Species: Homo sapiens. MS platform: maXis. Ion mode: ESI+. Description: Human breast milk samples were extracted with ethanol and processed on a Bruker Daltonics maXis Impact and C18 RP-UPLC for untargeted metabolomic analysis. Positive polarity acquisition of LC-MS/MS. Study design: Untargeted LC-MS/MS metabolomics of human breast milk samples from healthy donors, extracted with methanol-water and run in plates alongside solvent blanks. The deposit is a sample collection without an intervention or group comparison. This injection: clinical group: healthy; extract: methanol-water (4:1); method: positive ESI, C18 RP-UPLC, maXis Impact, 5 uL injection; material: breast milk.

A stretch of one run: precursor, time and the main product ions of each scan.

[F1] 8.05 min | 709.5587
237.010=3
253.056=3
254.247=3
317.272=3
325.979=3
344.250=3
348.899=3
353.265=100
354.269=32
355.273=5
362.220=3
363.260=6
363.771=3
363.989=3
379.282=92
380.288=23
382.172=3
391.671=3
428.273=3
613.722=3
707.456=3

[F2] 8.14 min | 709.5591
96.090=3
140.063=3
179.040=4
184.072=5
280.083=3
325.211=3
337.166=5
337.198=7
351.248=4
352.278=3
353.268=33
354.283=4
360.251=4
365.104=3
379.282=100
380.287=28
415.206=3
426.813=4
427.262=3
506.538=3
633.368=3
707.388=4

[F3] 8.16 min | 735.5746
151.009=2
155.011=2
180.880=2
184.074=31
186.076=3
299.007=3
303.100=2
319.199=2
325.203=2
337.110=3
337.212=5
338.205=4
357.238=2
378.145=3
379.171=2
379.281=100
380.287=12
414.216=3
415.229=3
429.290=3
536.261=2
556.453=3

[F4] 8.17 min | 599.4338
162.138=3
184.084=4
198.039=3
219.040=3
233.109=3
253.036=5
319.194=32
319.308=3
320.192=5
320.400=4
321.235=5
337.205=100
337.280=3
338.213=25
339.222=7
355.216=28
356.218=7
360.218=3
365.101=3

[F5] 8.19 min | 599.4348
123.007=3
140.070=3
163.146=2
188.987=2
190.851=3
197.088=3
197.948=2
200.969=3
307.220=2
319.194=27
320.197=15
325.216=6
326.056=2
326.213=2
337.206=100
338.207=28
339.219=7
355.217=16
356.215=9
419.262=3

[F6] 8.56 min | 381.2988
131.001=33
140.986=27
143.001=21
145.015=14
149.011=17
151.006=15
153.020=17
157.018=25
167.037=21
170.995=37
171.031=17
174.991=98
179.039=16
183.050=15
185.011=44
186.987=14
189.006=100
191.001=31
199.027=31
201.020=21
203.025=40
223.101=16

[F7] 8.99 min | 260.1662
119.958=5
122.964=6
130.042=6
140.049=5
147.065=5
163.111=7
175.064=100
178.158=7
188.083=13
189.077=5
192.912=5
218.123=5
219.180=5
232.897=8
240.139=8
242.137=5
248.896=8
250.889=9
258.284=5
260.166=71

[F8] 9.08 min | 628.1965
223.066=55
224.066=13
225.044=27
266.999=9
268.978=22
281.053=16
285.010=27
286.010=12
299.061=60
300.064=17
301.064=18
303.018=18
304.021=8
305.026=9
355.073=100
356.069=15
357.068=17
359.033=29
360.025=12
371.103=15
373.079=8
625.315=8

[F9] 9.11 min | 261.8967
112.065=8
135.000=7
161.130=7
175.066=55
176.063=7
178.160=9
188.074=6
215.894=6
216.093=12
219.177=7
223.199=5
229.929=5
238.880=9
260.167=100

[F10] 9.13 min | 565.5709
90.978=4
127.114=4
204.083=3
266.296=4
281.295=10
282.280=100
283.288=8
295.155=4
299.310=8
300.314=12
309.328=13
310.315=89
311.314=27
318.150=4
324.973=4
327.339=15
328.345=6
345.744=5
526.341=4
547.561=5
565.566=7

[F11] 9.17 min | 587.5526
95.089=6
244.857=5
295.127=6
299.191=5
315.298=6
324.021=6
587.555=100

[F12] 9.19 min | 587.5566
95.098=5
162.105=5
314.900=5
355.232=4
359.899=4
370.915=5
377.144=5
447.726=5
587.550=100

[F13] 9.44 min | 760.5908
125.002=4
184.074=100
185.078=3
757.515=10
758.024=11
758.524=9
760.594=4

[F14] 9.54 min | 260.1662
117.057=5
117.959=4
132.080=5
136.971=5
146.062=6
147.063=14
157.069=4
167.073=5
173.863=4
175.063=57
176.072=5
178.159=5
181.078=4
186.090=5
188.073=12
202.086=7
209.902=9
213.152=4
228.898=5
229.896=6
230.143=4
260.166=100

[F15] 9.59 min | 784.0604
117.090=6
157.102=4
175.136=6
176.136=4
184.074=100
185.076=3
186.124=3
233.177=5
244.165=4
389.252=4
390.256=3
447.293=8
448.289=3
505.332=5
506.335=4
603.411=3
603.535=3
603.572=3
621.419=5
643.526=3
679.452=3
737.500=5

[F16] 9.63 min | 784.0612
117.091=3
175.136=5
183.894=2
184.074=100
185.074=3
233.179=6
290.988=3
331.217=3
389.248=4
390.258=3
447.298=7
505.340=7
506.332=3
562.347=3
563.383=4
603.393=3
603.542=4
620.399=2
621.420=6
680.470=3
737.503=6
782.549=3

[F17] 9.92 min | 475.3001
91.055=6
117.965=7
155.018=13
157.000=7
171.014=5
197.058=5
199.025=6
208.124=6
213.242=5
251.048=100
252.051=12
269.062=10
307.109=83
308.116=28
313.272=5
325.131=7
363.179=46
364.177=8
365.177=5
419.236=20
473.377=9

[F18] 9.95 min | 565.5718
163.145=6
209.039=5
227.024=7
265.065=6
282.281=85
299.311=21
302.111=6
309.332=15
310.312=100
310.366=6
311.319=16
327.335=17
342.231=8
463.050=6
547.557=5
565.571=7

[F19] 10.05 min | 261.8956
97.013=7
115.964=8
128.063=6
146.061=13
147.066=27
161.074=8
167.076=17
168.082=7
174.869=6
175.062=66
176.068=30
183.091=6
184.097=10
188.070=10
202.869=8
206.085=6
222.877=6
230.862=8
246.904=11
256.886=6
260.166=100
260.200=11

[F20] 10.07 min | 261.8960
115.967=7
128.049=7
128.964=6
146.059=11
147.069=21
150.054=7
175.063=100
175.887=7
176.065=11
176.090=5
178.161=5
184.097=11
185.875=5
188.071=19
192.875=9
194.871=6
195.091=7
205.090=5
260.165=86
260.299=6

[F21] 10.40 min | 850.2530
149.042=9
169.064=8
223.064=29
281.054=13
285.013=29
287.010=9
297.082=9
299.064=48
300.062=8
303.016=10
355.070=100
356.075=18
357.068=12
358.073=10
359.028=40
360.033=40
361.029=15
371.106=20
372.105=10
373.085=15
374.089=9
429.087=30

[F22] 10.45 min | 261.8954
96.078=7
104.051=8
162.112=9
172.107=6
173.081=6
175.062=100
176.063=19
177.071=10
183.088=8
184.099=10
185.104=13
188.071=17
189.073=9
192.873=8
193.883=6
202.868=8
210.888=16
228.929=7
233.897=18
240.875=9
246.909=11
260.164=83

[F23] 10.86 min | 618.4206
73.033=15
121.072=13
133.090=14
209.086=15
227.991=15
245.937=15
247.208=22
269.937=18
289.248=14
291.243=13
331.952=17
393.969=33
413.979=42
415.985=15
455.987=13
457.981=17
477.990=100
534.774=13
540.003=97
558.015=34
569.365=13
573.400=17
